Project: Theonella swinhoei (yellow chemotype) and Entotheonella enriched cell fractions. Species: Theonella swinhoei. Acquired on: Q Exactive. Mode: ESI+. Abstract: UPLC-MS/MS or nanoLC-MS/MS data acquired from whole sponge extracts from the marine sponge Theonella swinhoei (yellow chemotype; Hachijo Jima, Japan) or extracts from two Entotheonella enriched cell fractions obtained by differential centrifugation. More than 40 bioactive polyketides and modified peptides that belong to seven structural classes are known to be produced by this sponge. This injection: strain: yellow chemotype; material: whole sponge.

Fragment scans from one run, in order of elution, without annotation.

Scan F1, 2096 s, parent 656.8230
137.1067|34
149.0234|66
157.1224|420
158.1259|40
159.1380|99
166.1278|25
173.1174|68
175.1330|1000
176.1364|117
193.1431|34
195.0841|35
215.1643|47
227.2006|161
228.2036|24
231.1603|31
233.1747|521
234.1778|69
251.1853|77
264.0647|23
291.2164|116
299.0621|29
309.2271|80
349.2580|45
362.1384|29
367.2690|88
389.1595|22
389.2498|72
425.3105|56
447.2927|91
483.3545|24
505.3346|96
563.3771|91
564.3843|24
612.4544|27
621.4192|94
622.4233|28

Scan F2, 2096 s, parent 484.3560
149.0233|150
151.0153|58
157.1224|323
159.1382|52
169.0263|217
175.1330|1000
176.1361|59
177.1124|119
184.0732|479
199.1698|55
205.9875|52
213.0524|141
223.1276|49
227.2006|647
228.2034|130
233.1745|284
251.1833|53
256.2629|63
257.0777|69
257.9582|128
264.0651|130
283.9725|60
313.2731|129
336.8028|53
353.2665|168
354.2060|58
362.1397|133
408.8178|55
422.8030|258
425.1387|233
426.1391|51
426.8270|149
439.3937|441
440.3947|191
482.3540|242
482.8196|112

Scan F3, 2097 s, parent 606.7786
133.0861|222
149.0450|27
151.0158|27
157.1221|281
158.1256|25
159.1380|44
169.0264|79
171.1380|860
172.1408|42
173.1172|28
174.9923|90
175.1330|589
176.1365|82
199.1692|186
213.0528|25
225.0415|70
227.2004|1000
228.2034|119
233.1751|118
239.0950|115
283.2628|574
299.0611|113
300.0623|27
307.2610|32
309.2245|28
309.2789|477
310.2825|45
313.2733|30
353.2658|39
456.4410|24
473.1312|24
505.4182|79
564.4907|96
588.5170|77
589.5179|26
590.3966|35

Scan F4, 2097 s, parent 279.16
67.0549|16
69.0706|28
71.0863|14
72.9377|19
81.0705|38
83.0861|31
89.9404|18
90.9482|26
95.0860|47
97.1017|29
107.9509|15
109.0320|15
109.1016|39
116.9638|22
118.9428|203
121.1014|15
123.1172|23
131.9870|19
135.1168|17
136.9532|125
147.1168|15
148.9912|15
149.0233|587
149.1326|13
150.0266|54
158.9941|22
160.9895|490
161.9920|27
177.0048|48
179.0001|1000
180.0025|67
197.0106|34
219.0479|15
230.8681|18
245.2263|23
263.2367|31

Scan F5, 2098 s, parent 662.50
149.0235|103
157.1225|431
159.1380|113
173.0720|77
173.1173|66
175.1329|1000
176.1360|41
177.1640|85
202.0928|76
231.1143|74
233.1745|402
239.2361|73
251.1855|35
259.2409|40
260.1354|76
264.0652|111
291.2166|81
299.0618|149
304.0966|105
305.1032|41
307.2625|80
309.2267|38
313.2731|280
314.2763|37
362.1404|144
367.2690|76
389.2496|77
439.2037|63
447.2911|92
479.2292|40
495.2652|112
505.3344|108
536.2701|63
563.3757|92
594.3154|63
621.4160|93

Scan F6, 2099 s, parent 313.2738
55.0551|146
57.0344|258
57.0707|1000
67.0550|229
69.0707|344
71.0863|875
72.0897|38
81.0706|450
83.0862|370
85.1017|607
89.0602|149
91.0547|424
93.0706|49
95.0861|707
96.0894|35
97.1019|265
109.1015|420
111.1170|78
116.0532|38
121.0649|44
121.1012|112
123.1169|146
125.0964|35
131.0856|39
133.1013|129
135.1169|72
137.1322|44
149.0232|161
149.1329|34
159.1166|275
173.1326|217
225.0427|118
253.1947|45
255.2117|46
257.2470|37
313.2742|198

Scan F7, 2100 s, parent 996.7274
149.0233|141
157.1223|615
158.1254|62
159.1378|124
167.0699|43
168.0689|72
169.0266|45
169.1011|41
173.0597|64
173.1178|42
175.1330|1000
176.1370|46
177.1636|169
179.1077|52
189.1633|53
190.0506|41
195.0832|130
233.1747|324
234.1779|55
299.0615|192
308.1421|45
313.2734|383
314.2760|60
327.1646|51
329.1773|221
347.1911|47
353.2654|62
354.2090|49
389.1593|117
416.1441|45
447.3443|62
457.2632|68
458.2695|55
592.4423|71
593.4461|53
714.2534|43

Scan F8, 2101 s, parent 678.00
149.0232|71
151.1485|19
157.1223|186
159.1380|35
171.1380|270
173.1170|23
175.1329|383
176.1363|34
199.1692|43
221.2264|28
227.2005|348
228.2042|12
233.1744|165
234.1781|28
239.2368|314
240.2398|44
251.1853|25
257.2468|80
291.2153|36
299.0618|55
307.2626|28
309.2271|32
309.2784|113
313.2735|1000
314.2769|192
355.0702|20
367.2692|32
389.2499|37
411.1429|18
447.2930|59
484.1704|41
495.2673|19
505.3344|59
506.3386|12
563.3772|53
621.4174|63

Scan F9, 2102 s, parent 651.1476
137.1067|22
157.1224|468
158.1257|21
158.1369|14
159.1379|97
169.9735|12
171.1381|210
172.1416|12
173.1174|30
175.1329|1000
176.1364|113
191.1290|13
193.1436|26
199.1693|29
201.9146|14
206.2309|14
215.1635|23
227.2006|210
233.1745|348
234.1775|76
251.1854|60
283.2626|131
291.2166|119
299.0614|29
309.2260|73
309.2772|79
320.2523|21
349.2560|16
359.0255|22
367.2677|38
459.7563|18
484.5145|17

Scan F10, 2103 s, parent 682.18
149.0233|75
157.1224|75
159.1380|18
171.1380|62
175.1330|178
176.1368|17
195.0839|20
225.0426|24
227.2004|81
228.2043|25
233.1746|97
239.0947|24
239.2362|17
240.2402|19
264.0649|34
285.0085|24
291.2152|18
299.0615|60
304.0964|25
309.2787|24
313.2733|57
314.2766|60
353.2659|1000
354.2693|126
355.0682|24
359.0280|70
362.1388|38
389.2499|19
401.2661|39
420.1809|17
457.2639|56
495.2635|31
505.3335|19
563.3776|24
621.4173|28
679.4606|28

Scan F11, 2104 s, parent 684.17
149.0234|40
149.0450|14
157.1224|61
159.1379|14
167.0556|24
173.0720|16
175.1329|135
195.0840|34
225.0429|40
227.2004|27
233.1748|56
239.0946|34
264.0648|33
285.0086|38
299.0612|51
300.0635|18
304.0976|21
307.2628|15
313.2737|18
341.0176|14
353.2659|1000
354.2693|261
355.0693|34
355.2716|34
359.0280|145
360.0283|44
361.0252|18
362.1389|30
363.1433|14
373.2532|17
389.1610|27
401.2653|46
402.2662|19
403.2819|15
457.2644|74
458.2671|19

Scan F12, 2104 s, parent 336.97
71.0862|50
81.0705|17
83.0861|19
85.1017|14
87.0447|14
89.0603|16
95.0860|22
97.1017|18
109.1015|17
111.1173|11
123.1169|12
135.1165|10
149.0233|1000
150.0267|119
151.0280|12
171.0837|83
171.1378|16
208.8827|13
218.8664|18
222.8981|15
226.8932|24
234.8818|18
236.8777|199
237.8788|16
240.9089|32
252.8928|24
253.8801|54
254.8882|297
255.8899|23
257.2262|11
295.9270|80
296.9319|14
308.8994|11

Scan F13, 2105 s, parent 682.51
149.0233|73
157.1222|56
159.1382|13
167.0552|15
171.1379|39
173.0719|15
175.1328|126
176.1360|13
195.0839|25
203.0927|11
225.0426|28
227.2001|40
228.2039|23
233.1743|59
239.0946|28
264.0653|21
285.0087|26
299.0612|54
304.0958|22
305.1043|18
313.2728|26
314.2767|28
353.2657|1000
354.2692|158
355.0685|24
359.0277|69
362.1391|30
363.1426|14
389.1599|17
401.2661|51
402.2700|14
447.2943|12
457.2632|44
495.2680|19
505.3340|11
563.3751|15

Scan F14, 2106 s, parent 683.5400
149.0235|46
157.1225|50
159.1381|17
167.0553|19
175.1329|135
195.0840|30
202.0926|11
225.0426|37
227.2010|33
231.1130|16
233.1744|47
239.0946|36
264.0650|22
283.2629|17
285.0101|42
299.0617|64
300.0626|18
304.0975|20
313.2737|22
353.2658|1000
354.2691|252
355.0694|38
355.2724|18
359.0280|127
360.0275|29
362.1377|25
363.1427|17
389.1591|23
401.2664|50
403.2792|20
416.1469|20
457.2637|66

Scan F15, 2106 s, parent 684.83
149.0235|50
149.0447|11
157.1225|65
167.0557|23
175.1329|150
195.0841|39
225.0428|37
227.2008|41
233.1745|57
239.0951|29
255.2318|22
264.0649|22
283.2631|18
285.0097|49
299.0616|61
300.0621|20
304.0962|26
307.2628|19
313.2738|23
353.2659|1000
354.2696|254
355.0702|42
355.2719|31
359.0280|151
360.0288|38
361.0254|22
362.1390|28
373.2523|18
389.1604|21
401.2643|37
403.2820|23
416.1455|19
457.2641|64
505.3329|18
583.3160|18
642.3914|10

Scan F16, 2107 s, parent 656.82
149.0235|131
157.1224|421
159.1379|100
173.1166|65
175.1330|1000
176.1363|103
195.0838|146
215.1638|34
227.2005|613
228.2040|111
233.1746|454
234.1778|80
251.1854|35
283.2627|86
284.2659|70
291.2158|106
299.0607|94
307.2628|70
309.2276|91
358.1951|73
367.2682|77
389.1600|99
425.3104|34
429.2323|138
430.2216|92
447.2930|73
462.1901|67
505.3345|76
522.4075|34
553.3881|52
563.3765|40
581.2448|34
612.4572|177
613.4589|117
614.4623|35
621.4274|48

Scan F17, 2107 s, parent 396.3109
57.0707|31
59.0500|37
69.0706|27
71.0863|26
81.0705|35
83.0860|24
87.0447|21
89.0602|28
95.0860|56
97.1016|26
98.9847|14
109.1015|47
111.1173|17
113.0600|17
121.1015|17
123.1171|41
125.1327|30
135.1169|56
137.1327|30
149.0234|46
149.1326|27
151.1481|29
163.1482|43
165.1640|30
177.1638|1000
178.1672|146
179.1809|26
189.1638|396
190.1672|65
191.1804|17
203.1796|14
205.1951|34
257.2267|17
259.2419|318
260.2452|74
261.2575|71

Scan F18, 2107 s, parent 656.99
149.0232|207
157.1222|427
158.1257|39
159.1379|114
175.1329|1000
176.1362|135
195.0838|221
227.2004|756
228.2035|153
233.1745|521
234.1781|67
251.1850|38
283.2616|63
291.2155|89
299.0621|157
300.0625|39
307.2625|100
309.2263|83
313.2732|71
358.1953|132
367.2684|91
389.1584|80
389.2481|41
390.1643|64
425.3116|62
429.2336|163
430.2210|99
447.2910|101
462.1898|84
505.3344|96
523.4113|62
553.3829|103
563.3737|76
612.4545|283
613.4596|132
621.4155|74

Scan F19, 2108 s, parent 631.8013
133.0861|112
137.1068|25
149.0234|88
157.1224|430
158.1255|51
159.1382|79
173.1174|23
175.1330|1000
176.1362|87
177.1646|25
193.1439|25
215.1646|23
227.2006|60
228.2038|24
233.1747|356
234.1782|24
251.1846|32
256.2629|29
282.2781|85
285.0105|43
291.2168|56
299.0617|132
300.0623|25
301.0585|27
302.2462|26
304.2614|134
307.2632|78
309.2269|61
313.2733|76
349.2568|18
353.2259|26
353.2663|472
355.0682|78
356.0660|19
359.0269|20
367.2692|25

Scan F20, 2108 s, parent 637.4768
133.0860|203
149.0234|117
157.1223|299
159.1380|65
171.1380|788
172.1412|115
175.1330|675
176.1364|69
199.1691|104
227.2005|1000
228.2039|209
233.1745|340
239.1066|154
291.2159|81
299.0616|225
304.2605|64
308.0922|77
309.1992|71
309.2783|376
310.2820|127
313.2726|93
353.2654|212
354.2692|166
357.2030|97
367.2684|65
389.2497|65
447.2930|76
502.4256|458
503.4290|188
505.3346|79
522.4058|248
523.4079|68
525.1804|143
563.3729|75
581.2436|119
621.4146|81

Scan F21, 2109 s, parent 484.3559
149.0234|170
157.1224|267
169.0260|260
173.0719|100
174.0720|107
175.1331|704
177.1123|188
177.1638|135
184.0735|540
205.9875|204
213.0525|197
227.2005|1000
228.2042|204
233.1745|223
257.9580|107
264.0656|145
304.0960|133
313.2748|136
318.7920|116
321.1519|94
336.8040|160
354.2090|110
362.1389|191
377.8062|96
407.8174|161
422.8028|374
425.1377|278
425.8268|278
426.8266|134
439.3938|492
440.3950|174
443.8375|111
482.2675|167
482.3581|313
482.4124|341
482.8136|107

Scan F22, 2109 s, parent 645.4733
157.1224|521
158.1257|32
159.1383|78
175.1327|1000
176.1362|78
233.1744|228
234.1758|39
298.0997|37
299.0607|48
481.4856|51

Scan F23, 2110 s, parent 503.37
149.0232|211
157.1223|477
169.0260|181
175.1329|1000
176.1362|106
177.0550|64
177.0881|237
177.1120|127
205.9872|111
226.0650|66
233.1748|411
240.0804|115
266.1681|146
268.1115|66
299.0605|129
308.1429|136
309.2791|473
310.1585|382
310.2814|141
311.1647|182
312.1734|123
313.2735|199
323.1671|65
328.1780|120
329.1772|574
341.1762|135
347.1879|238
353.2657|295
354.2093|108
358.2160|120
359.0261|61
375.1714|256
418.9949|239
426.7948|103
429.2665|192
445.2684|126

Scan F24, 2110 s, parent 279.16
67.0550|16
69.0706|27
72.9378|19
81.0009|15
81.0705|38
83.0861|26
89.9403|15
90.9482|27
95.0861|47
97.1017|23
107.9508|14
109.0319|19
109.1015|35
116.9636|20
118.9428|188
121.1014|14
123.1171|22
130.9791|13
131.9870|22
133.1013|15
135.1169|15
136.9532|119
148.9898|14
149.0233|607
149.1325|14
150.0266|57
158.9943|24
160.9895|465
161.9918|26
177.0049|47
179.0001|1000
180.0025|62
197.0106|36
219.0477|16
245.2262|24
263.2364|26

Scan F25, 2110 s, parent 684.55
149.0234|63
149.0445|14
157.1224|90
167.0553|17
173.0716|15
174.0726|11
175.1328|197
176.1360|11
177.1630|10
195.0838|48
225.0423|41
227.2003|50
233.1753|69
239.0949|40
261.2216|11
264.0644|15
283.2621|10
285.0091|35
286.0075|10
299.0610|66
304.0962|18
313.2734|16
353.2657|1000
354.2691|232
355.0684|41
355.2726|35
359.0278|132
360.0277|52
361.0236|18
362.1382|32
389.1604|18
401.2650|19
403.2790|15
457.2649|73
458.2661|18
583.3184|17

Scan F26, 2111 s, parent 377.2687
57.0707|56
69.0706|12
71.0863|64
89.0602|12
95.0861|18
109.1016|13
125.1327|12
129.0185|33
135.1169|34
149.0234|1000
150.0267|92
167.0340|40
177.1638|196
185.0809|13
189.1638|112
259.2419|47
296.9356|12

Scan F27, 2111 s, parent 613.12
128.1070|109
133.0860|173
135.1169|234
137.1324|74
139.1115|85
149.1325|227
153.1274|76
157.1223|397
159.1382|65
163.1480|143
165.1635|75
175.1329|833
176.1361|94
177.1635|106
191.1790|79
227.2005|1000
228.2038|174
233.1748|326
239.0947|165
247.2418|608
248.2445|109
265.2524|443
266.2551|91
269.2476|68
282.2789|878
283.2849|168
285.0091|414
286.0096|176
287.0071|137
299.0615|300
300.0621|124
309.2283|66
313.2736|220
355.0696|352
356.0706|201
357.0678|166

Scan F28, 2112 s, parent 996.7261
143.0856|27
149.0234|113
157.1223|500
158.1262|37
159.1378|123
163.1481|38
168.0684|32
173.0593|30
175.1329|1000
176.1361|90
177.1637|169
189.1639|43
190.0500|31
195.0822|89
233.1746|267
239.2357|32
259.1688|35
285.0075|34
291.2164|72
299.0619|137
310.1583|46
313.2739|221
314.2766|47
327.1625|29
329.1777|105
353.2663|49
354.2082|27
355.0687|36
389.1599|85
411.1421|27
429.2325|29
457.2622|75
458.2659|27
511.2190|37
592.4352|30
726.5402|27

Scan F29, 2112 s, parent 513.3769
149.0235|112
151.0155|68
157.1223|382
169.0259|91
171.1382|80
173.0719|209
174.0722|155
175.0698|76
175.1330|1000
176.1360|79
184.0739|120
202.0926|121
203.0938|93
211.9703|72
213.9648|90
231.1141|121
232.1137|68
233.1746|328
247.0627|86
264.0652|263
304.0959|244
305.1049|135
309.2265|69
313.2737|164
314.2762|70
336.8021|98
353.2652|98
362.1389|341
363.1445|156
367.2691|81
381.7997|73
420.1812|113
421.1855|108
425.8268|69
479.2295|72
511.4106|396

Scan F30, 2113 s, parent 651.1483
137.1071|31
157.1223|452
158.1258|35
159.1379|105
166.1275|16
171.1380|444
172.1413|36
173.1173|63
175.1329|1000
176.1364|104
193.1436|18
199.1694|82
203.0934|26
215.1642|44
227.2005|511
228.2036|69
231.1593|18
233.1746|437
234.1777|68
251.1856|71
264.0651|45
283.2623|87
291.2169|88
299.0614|50
304.0967|31
307.2623|46
309.2274|82
309.2787|236
310.2805|18
349.2574|36
362.1391|65
367.2672|79
425.3115|17
473.1266|28
505.3345|28
621.4179|16
